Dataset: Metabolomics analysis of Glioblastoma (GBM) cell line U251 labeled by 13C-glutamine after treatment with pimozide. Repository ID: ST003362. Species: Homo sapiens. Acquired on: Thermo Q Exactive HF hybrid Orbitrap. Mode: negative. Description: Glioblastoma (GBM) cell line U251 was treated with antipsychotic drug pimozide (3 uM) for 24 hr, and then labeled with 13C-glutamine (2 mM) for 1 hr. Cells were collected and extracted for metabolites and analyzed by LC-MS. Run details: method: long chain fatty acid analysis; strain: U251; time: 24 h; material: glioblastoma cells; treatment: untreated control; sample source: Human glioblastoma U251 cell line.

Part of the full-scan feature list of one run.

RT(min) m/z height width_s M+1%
15.24 321.018 7.5e4 142 -
15.24 650.441 3.0e5 3 43
15.24 499.219 5.8e4 4 -
15.24 665.461 6.1e4 3 -
15.24 329.005 5.5e4 60 -
15.24 457.369 5.9e4 2 -
15.25 664.457 1.4e5 4 -
15.26 353.307 6.5e4 5 -
15.26 448.996 5.6e4 11 -
15.26 613.540 7.1e4 2 -
15.26 455.014 6.1e4 57 -
15.26 469.032 5.4e4 59 -
15.27 499.364 1.5e5 3 31
15.27 739.406 1.1e5 7 45
15.27 200.999 5.9e4 83 -
15.27 387.312 9.0e4 3 -
15.27 371.281 6.7e4 4 -
15.27 706.524 1.5e5 3 29
15.28 705.521 3.7e5 4 -
15.28 689.575 2.7e5 3 47
15.28 373.297 8.4e4 3 -
15.28 694.513 8.2e4 17 -
15.28 562.413 5.8e4 2 -
15.28 627.558 5.6e4 3 51
15.28 440.277 1.6e5 6 29
15.29 685.520 6.8e4 2 56
15.29 413.268 3.2e5 3 27
15.29 431.191 1.4e5 3 37
15.29 481.255 8.9e4 3 -
15.29 377.270 2.3e5 3 28
15.29 468.342 1.8e5 3 35
15.29 663.537 1.4e5 2 46
15.29 739.589 5.6e4 2 52
15.29 450.322 1.1e5 3 33
15.29 443.296 7.8e4 3 36
15.30 428.317 8.1e4 3 43
15.30 337.236 7.5e4 8 -
15.30 339.254 5.5e4 4 -
15.30 293.249 2.6e5 3 25
15.31 315.255 1.2e5 4 23
15.32 283.265 6.0e4 3 -
15.33 764.509 6.6e4 7 57
15.35 499.364 1.6e5 3 33
15.36 613.397 1.3e5 3 41
15.36 715.505 5.9e4 12 -
15.37 283.254 1.8e5 3 -
15.37 299.259 2.2e5 3 21
15.37 712.532 1.2e5 17 -
15.37 234.975 5.6e4 53 -
15.37 475.364 2.1e5 3 30
15.38 699.520 6.2e4 15 -
15.38 461.349 3.4e5 3 28
15.38 711.529 2.9e5 18 -
15.38 610.447 2.9e5 3 38
15.39 624.462 1.4e5 3 38
15.39 698.516 2.4e5 18 -
15.39 429.323 7.0e4 4 29
15.40 678.400 1.7e5 9 34
15.41 397.353 1.4e5 3 15
15.41 443.342 1.0e5 4 -
15.41 442.341 7.3e4 3 -
15.42 441.338 1.3e5 3 -
15.44 327.290 1.0e5 3 -
15.45 284.269 5.9e4 9 -
15.45 283.265 2.8e5 9 -
15.46 373.297 6.5e4 3 -
15.47 387.312 7.5e4 3 -
15.47 391.268 1.1e5 5 33
15.47 223.134 5.9e4 4 -
15.48 349.237 1.0e5 3 25
15.48 671.269 3.4e5 3 33
15.48 520.377 2.3e5 4 -
15.48 421.264 1.2e5 7 -
15.48 725.324 1.0e5 3 45
15.48 223.001 8.3e4 58 -
15.48 363.252 7.6e4 3 -
15.48 419.239 5.5e4 4 -
15.49 321.271 7.1e4 3 -
15.49 608.430 1.2e5 3 -
15.49 521.381 7.5e4 4 -
15.49 622.446 5.9e4 3 41
15.49 337.236 2.5e5 3 21
15.49 351.252 1.9e5 3 21
15.49 353.307 6.5e4 3 -
15.49 539.504 5.7e4 2 -
15.49 387.252 5.4e4 3 -
15.50 315.254 3.2e5 3 23
15.51 483.300 3.2e5 6 26
15.51 327.254 2.8e5 4 24
15.51 365.237 1.2e5 6 -
15.54 763.565 1.1e5 3 40
15.55 405.266 6.9e4 3 -
15.56 375.252 1.2e5 3 26
15.56 389.268 8.1e4 3 26
15.57 309.271 2.4e5 3 -
15.57 353.270 2.2e5 3 21
15.57 497.326 1.0e5 5 -
15.58 432.348 1.1e5 4 -
15.58 636.463 8.8e4 5 -
15.58 435.355 5.5e4 3 -
15.58 431.345 2.1e5 4 -
15.58 433.352 9.2e4 3 -
15.58 434.355 5.9e4 3 -
15.59 443.338 1.8e5 4 30
15.60 396.219 6.7e4 3 27
15.61 799.524 7.1e4 3 -
15.61 676.458 2.0e5 3 38
15.61 766.527 1.3e5 4 -
15.61 690.474 9.8e4 3 40
15.61 780.544 6.2e4 4 -
15.61 789.454 5.9e4 3 52
15.61 785.509 7.9e4 3 -
15.62 767.530 6.0e4 4 -
15.62 425.364 5.6e4 3 -
15.62 693.521 5.7e4 6 -
15.65 375.252 1.9e5 3 23
15.65 354.273 6.0e4 3 -
15.65 416.325 6.2e4 3 -
15.65 353.270 2.5e5 3 -
15.65 389.267 1.2e5 3 -
15.66 310.274 5.6e4 3 -
15.66 527.326 1.5e5 6 31
15.67 415.322 2.0e5 3 -
15.68 355.286 2.3e5 3 25
15.71 479.375 6.6e4 3 35
15.71 790.527 8.5e4 4 52
15.73 325.275 2.3e5 4 23
15.73 399.253 6.8e4 3 23
15.73 485.349 6.0e4 3 31
15.74 354.310 7.2e4 3 -
15.75 353.307 2.9e5 3 -
15.75 397.333 1.1e5 3 27
15.75 525.380 9.8e4 3 -
15.77 571.353 8.0e4 6 34
15.77 664.457 8.2e4 3 37
15.78 441.250 1.3e5 3 34
15.79 427.235 2.5e5 3 33
15.80 714.473 6.9e4 3 43
15.82 341.270 7.9e4 4 -
15.82 438.396 6.2e4 3 28
15.82 439.283 6.2e4 3 33
15.83 425.268 1.0e5 3 28
15.83 697.435 8.6e4 3 -
15.84 555.286 5.8e4 7 -
15.84 615.380 5.7e4 5 35
15.84 403.263 7.6e4 3 39
15.84 475.289 2.6e5 7 14
15.84 375.252 7.5e4 3 23
15.84 479.338 7.3e4 3 33
15.85 353.270 6.6e4 4 -
15.85 541.270 9.3e4 8 -
15.88 719.537 3.0e5 3 43
15.88 778.585 1.2e5 3 -
15.88 787.532 8.1e4 6 -
15.88 477.358 5.4e4 4 35
15.89 777.580 2.5e5 3 -
15.89 479.375 8.5e4 7 32
15.89 753.424 5.7e4 8 -
15.91 227.166 7.1e4 3 -
15.91 395.353 7.4e4 6 32
15.95 778.519 8.0e4 3 46
15.95 424.380 6.4e4 3 25
15.96 375.268 5.9e4 3 25
15.98 792.542 2.7e5 5 46
15.98 404.347 1.1e5 3 18
15.98 379.299 5.7e4 2 -
15.99 389.328 3.0e5 3 25
15.99 334.284 2.4e5 3 17
15.99 196.026 1.5e5 4 -
15.99 763.565 1.5e5 3 -
16.00 717.521 2.2e5 3 47
16.00 355.286 1.4e5 3 27
16.00 777.582 6.3e4 3 60
16.00 764.573 6.5e4 3 -
16.00 731.538 1.1e5 3 42
16.01 297.280 3.3e5 5 21
16.02 345.280 2.3e5 3 25
16.03 262.976 5.8e4 51 -
16.04 401.328 5.7e4 3 26
16.04 387.312 5.7e4 3 25
16.05 481.333 5.5e4 3 34
16.06 477.359 9.8e4 3 -
16.06 463.343 1.3e5 3 -
16.10 766.527 2.7e5 3 -
16.10 719.536 6.5e4 3 -
16.10 455.339 5.4e4 3 -
16.11 780.543 1.3e5 3 49
16.11 383.296 1.1e5 3 26
16.11 310.275 1.6e5 3 -
16.11 767.530 1.2e5 3 35
16.11 243.160 6.6e4 3 -
16.11 227.166 1.2e5 3 17
16.12 336.290 1.8e5 3 -
16.12 402.271 1.3e5 3 -
16.12 483.271 8.4e4 3 29
16.13 667.568 3.2e5 2 48
16.13 689.551 9.3e4 2 53
16.13 736.535 8.6e4 3 31
16.13 187.098 5.5e4 5 -
16.13 415.283 3.6e5 3 26
16.14 337.293 9.8e4 3 -
16.14 749.548 1.1e5 3 46
16.14 433.207 2.0e5 3 35
16.14 735.533 2.0e5 3 -
16.14 675.597 9.6e4 2 50
16.14 418.257 5.7e4 3 -
16.15 487.020 6.7e4 59 -
16.15 296.998 8.2e4 142 -
16.15 639.534 1.5e5 2 46
16.16 369.258 1.3e5 2 28
16.16 271.118 7.3e4 5 -
16.16 378.287 1.7e5 2 -
16.16 339.009 8.4e4 58 -
16.16 419.193 6.2e4 7 -
16.16 257.140 6.0e4 3 -
16.16 317.161 5.6e4 6 -
16.16 327.146 5.4e4 1 -
16.16 403.196 5.7e4 8 -
16.16 384.312 1.0e5 2 -
16.16 466.233 7.4e4 1 -
16.16 313.011 6.2e4 23 -
16.16 467.229 2.8e5 3 35
16.16 441.232 1.4e5 1 -
16.16 185.007 7.1e4 4 -
16.16 348.253 6.3e4 4 -
16.16 331.176 5.9e4 1 -
16.16 417.212 5.9e4 5 -
16.17 389.183 7.2e4 4 -
16.17 410.267 6.9e4 2 -
16.17 367.274 6.0e4 4 -
16.17 419.237 9.4e4 2 -
16.17 591.524 9.3e4 4 -
16.17 289.129 8.0e4 2 -
16.17 331.140 1.0e5 8 -
16.17 504.406 1.0e5 2 -
16.17 315.145 9.3e4 7 -
16.18 447.272 2.1e5 4 -
16.18 459.226 9.5e4 4 -
16.18 309.171 8.8e4 2 -
16.18 339.201 8.2e4 2 -
16.18 445.209 7.4e4 7 -
16.18 652.463 7.3e4 3 -
16.18 217.012 5.5e4 4 -
16.18 235.003 1.3e5 4 -
16.18 284.999 9.9e4 1 -
16.18 657.506 9.6e4 4 -
16.18 427.197 8.1e4 3 -
16.18 227.092 8.1e4 5 -
16.18 333.154 7.9e4 3 -
16.18 186.114 3.3e5 5 -
16.18 409.262 2.5e5 3 -
16.18 671.521 1.8e5 4 51
16.18 353.197 1.5e5 3 -
16.18 287.278 1.5e5 4 -
16.18 273.098 1.2e5 4 -
16.18 257.103 1.2e5 7 -
16.18 311.168 1.1e5 2 -
16.18 683.478 1.0e5 4 -
16.18 403.165 9.8e4 3 -
16.18 299.015 9.5e4 5 -
16.18 545.384 8.7e4 2 -
16.18 387.201 8.0e4 4 -
16.18 299.114 7.1e4 3 -
16.18 331.021 6.8e4 4 -
16.19 445.243 1.9e5 4 -
16.19 202.997 1.1e5 1 -
16.19 265.148 9.9e4 3 -
16.19 245.004 8.9e4 2 -
16.19 341.270 8.3e4 2 -
16.19 343.286 1.6e5 4 -
16.19 249.019 9.7e4 1 -
16.19 243.088 9.5e4 4 -
16.19 381.196 3.1e5 3 14
16.19 331.277 2.1e5 4 -
16.19 325.185 1.8e5 3 -
16.19 245.103 1.6e5 5 -
16.19 430.333 1.3e5 1 -
16.19 375.167 8.8e4 6 -
16.19 301.130 8.5e4 1 -
16.19 189.041 7.0e4 3 -
16.19 434.260 6.4e4 5 -
16.19 570.545 1.8e5 3 -
16.19 293.176 1.5e5 6 -
16.19 434.295 1.4e5 3 -
16.19 367.001 5.4e4 2 -
16.20 402.164 2.3e5 3 -
16.20 345.155 1.1e5 3 -
16.20 252.993 5.9e4 14 -
16.20 433.254 2.7e5 5 -
16.20 231.088 1.1e5 3 -
16.20 389.270 1.1e5 1 -
16.20 404.163 8.6e4 3 -
16.20 641.574 1.0e5 2 -
16.20 319.002 9.2e4 165 -
16.20 287.113 8.6e4 6 -
16.20 431.227 8.5e4 4 -
16.20 315.008 8.3e4 3 -
16.20 301.011 8.2e4 29 -
16.20 339.181 7.5e4 3 -
16.20 391.254 2.8e5 3 -
16.20 267.009 1.3e5 5 -
16.20 273.134 1.1e5 7 -
16.20 255.026 9.5e4 10 -
16.20 300.991 8.5e4 1 -
16.21 255.088 1.3e5 5 -
16.21 349.274 1.1e5 2 -
16.21 317.006 9.9e4 6 -
16.21 349.013 9.0e4 4 -
16.21 731.536 9.3e4 3 -
16.21 387.026 8.3e4 1 -
16.21 271.002 7.7e4 3 -
16.21 373.188 6.5e4 6 -
16.21 359.172 9.2e4 6 -
16.21 368.243 1.1e5 2 -
16.21 281.025 7.2e4 4 -
16.21 243.123 6.0e4 3 -
16.21 213.077 6.3e4 9 -
16.22 379.322 6.6e4 3 -
16.22 334.996 5.7e4 8 -
16.22 259.118 8.4e4 9 -
16.22 355.286 5.4e4 3 -
16.22 391.001 7.2e4 81 -
16.22 365.004 5.8e4 1 -
16.22 745.550 5.7e4 1 -
16.22 213.150 5.6e4 24 -
16.22 297.280 8.2e4 6 -
16.23 281.005 6.1e4 83 -
16.23 317.124 7.0e4 5 -
16.23 369.302 3.4e5 3 25
16.23 656.448 8.4e4 2 -
16.23 224.998 6.7e4 80 -
16.23 335.015 5.8e4 81 -
16.23 353.005 5.7e4 81 -
16.23 419.036 5.5e4 26 -
16.24 655.443 1.8e5 3 -
16.24 369.039 5.8e4 11 -
16.24 789.550 5.5e4 32 -
16.25 265.011 5.5e4 82 -
16.25 365.026 5.4e4 80 -
16.25 452.412 2.2e5 3 30
16.25 451.380 9.1e4 4 -
16.25 719.537 1.3e5 3 43
16.25 760.515 8.5e4 14 57
16.25 403.307 7.1e4 32 -
16.25 733.553 6.0e4 3 46
16.26 256.237 7.4e4 39 -
16.27 438.396 1.9e5 3 29
16.27 786.532 9.5e4 14 -
16.27 666.473 2.4e5 3 37
16.27 680.490 1.1e5 3 -
16.33 564.404 7.7e4 3 30
16.34 418.300 7.1e4 6 -
16.36 694.469 2.6e5 6 43
16.36 708.484 1.1e5 6 -
16.36 411.348 9.2e4 3 28
16.37 652.457 7.9e4 3 36
16.37 766.527 1.1e5 3 47
16.38 754.527 9.3e4 4 45
16.38 780.543 6.6e4 4 47
16.43 359.296 2.9e5 5 27
16.43 775.564 2.1e5 2 47
16.43 788.545 1.1e5 31 -
16.46 377.268 1.4e5 4 27
16.46 356.289 1.4e5 4 -
16.46 391.283 1.1e5 4 -
16.46 619.568 9.9e4 2 44
16.46 791.466 1.0e5 6 53
16.46 723.549 6.9e4 4 30
16.46 313.293 6.6e4 3 -
16.46 352.286 5.8e4 3 -
16.47 382.333 1.4e5 4 -
16.47 443.353 8.3e4 4 40
16.47 473.282 3.7e5 5 29
16.47 716.537 2.7e5 4 47
16.48 196.025 2.3e5 5 -
16.48 409.206 1.1e5 3 41
16.48 253.083 6.0e4 80 -
16.48 396.349 1.6e5 3 23
16.48 709.506 7.4e4 6 47
16.49 787.526 1.6e5 7 -
16.49 659.512 8.6e4 4 -
16.49 792.543 1.5e5 5 53
16.49 751.447 6.1e4 2 -
16.51 678.474 9.8e4 4 44
16.55 525.463 5.6e4 3 -
16.55 581.141 2.7e5 3 51
16.55 241.057 8.6e4 3 -
16.55 223.030 2.1e5 3 -
16.55 240.060 1.6e5 3 -
16.55 691.443 5.7e4 3 29
16.60 347.296 9.1e4 3 26
16.60 794.557 6.8e4 4 44
16.61 349.242 3.7e5 7 22
16.61 427.283 6.1e4 3 30
16.61 452.411 2.0e5 3 34
16.61 527.396 1.1e5 3 33
16.62 692.490 5.7e4 5 -
16.64 763.566 7.2e4 3 40
16.67 739.445 2.6e5 3 51
16.67 297.280 2.1e5 5 21
